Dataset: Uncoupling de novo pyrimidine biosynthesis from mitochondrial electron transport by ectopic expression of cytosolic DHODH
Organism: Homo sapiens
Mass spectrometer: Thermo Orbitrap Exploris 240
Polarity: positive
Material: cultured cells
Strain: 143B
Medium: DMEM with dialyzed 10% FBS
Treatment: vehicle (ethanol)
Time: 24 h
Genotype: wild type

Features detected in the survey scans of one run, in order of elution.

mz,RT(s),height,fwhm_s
656.089,637,1.5e5,10
626.100,637,1.5e5,13
111.092,637,1.3e5,167
842.286,637,1.0e5,11
137.067,637,1.0e5,59
897.378,637,9.0e4,9
881.276,637,8.9e4,17
388.182,637,8.7e4,16
112.087,637,7.2e4,311
581.042,638,5.5e5,11
66.452,638,1.7e5,11
833.210,638,9.3e4,17
819.249,638,9.0e4,15
186.197,638,7.9e4,263
621.943,638,7.6e4,11
777.729,638,7.5e4,14
388.254,638,7.4e4,216
563.978,639,3.1e5,13
561.944,639,1.6e5,13
545.968,639,1.4e5,13
789.079,639,1.2e5,23
835.229,639,1.2e5,10
562.994,639,8.4e4,11
778.989,639,8.3e4,14
161.129,640,4.1e5,13
643.944,640,8.8e4,18
659.749,640,8.5e4,9
545.980,641,9.2e5,16
196.118,641,3.6e5,31
596.945,641,1.8e5,12
739.700,641,1.2e5,13
757.006,641,1.1e5,13
833.280,641,7.3e4,17
788.879,642,1.9e5,19
739.762,642,1.2e5,9
777.188,642,1.1e5,20
569.056,642,1.0e5,14
213.095,642,1.0e5,19
739.637,642,8.0e4,24
564.980,642,7.3e4,11
699.963,642,1.6e5,14
184.181,642,1.5e5,214
567.962,643,2.3e5,17
240.144,643,1.3e5,21
739.825,643,1.0e5,4
835.151,644,9.7e4,11
721.946,644,9.5e4,17
210.197,646,9.6e4,209
788.746,646,9.5e4,7
845.155,646,9.4e4,17
777.341,646,8.1e4,13
823.955,647,7.9e4,5
768.970,647,6.9e4,4
138.068,648,9.7e4,53
724.067,648,8.8e4,22
739.887,649,1.2e5,13
882.880,649,1.1e5,13
780.265,649,8.8e4,7
156.991,651,2.1e5,240
813.775,651,1.0e5,21
778.263,652,1.1e5,9
137.074,652,9.4e4,10
897.302,652,7.7e4,15
420.970,652,7.4e4,19
262.907,653,1.9e5,23
164.930,653,1.7e5,24
218.984,653,1.0e5,30
813.912,653,7.2e4,6
128.954,654,1.1e5,27
137.075,654,8.9e4,19
142.948,655,2.9e5,26
139.018,655,1.0e5,212
857.571,655,8.3e4,10
216.632,656,9.1e4,14
788.746,656,7.5e4,6
777.730,656,8.8e4,6
236.957,658,9.4e4,31
778.394,658,8.9e4,17
813.639,659,1.1e5,7
897.149,659,7.3e4,17
769.153,660,7.2e4,11
852.383,661,9.6e4,9
778.524,661,8.0e4,11
318.912,662,1.3e5,24
746.002,663,7.7e4,21
830.902,663,7.1e4,8
340.894,664,1.9e5,22
158.986,665,8.7e4,237
255.098,665,8.2e4,21
775.570,665,7.4e4,15
779.702,666,1.1e5,6
786.869,666,1.1e5,8
852.430,666,1.1e5,7
897.071,666,9.6e4,8
813.912,667,8.7e4,9
882.879,667,8.5e4,13
823.955,667,7.9e4,8
834.844,668,9.4e4,11
821.550,669,9.1e4,7
824.288,670,7.9e4,9
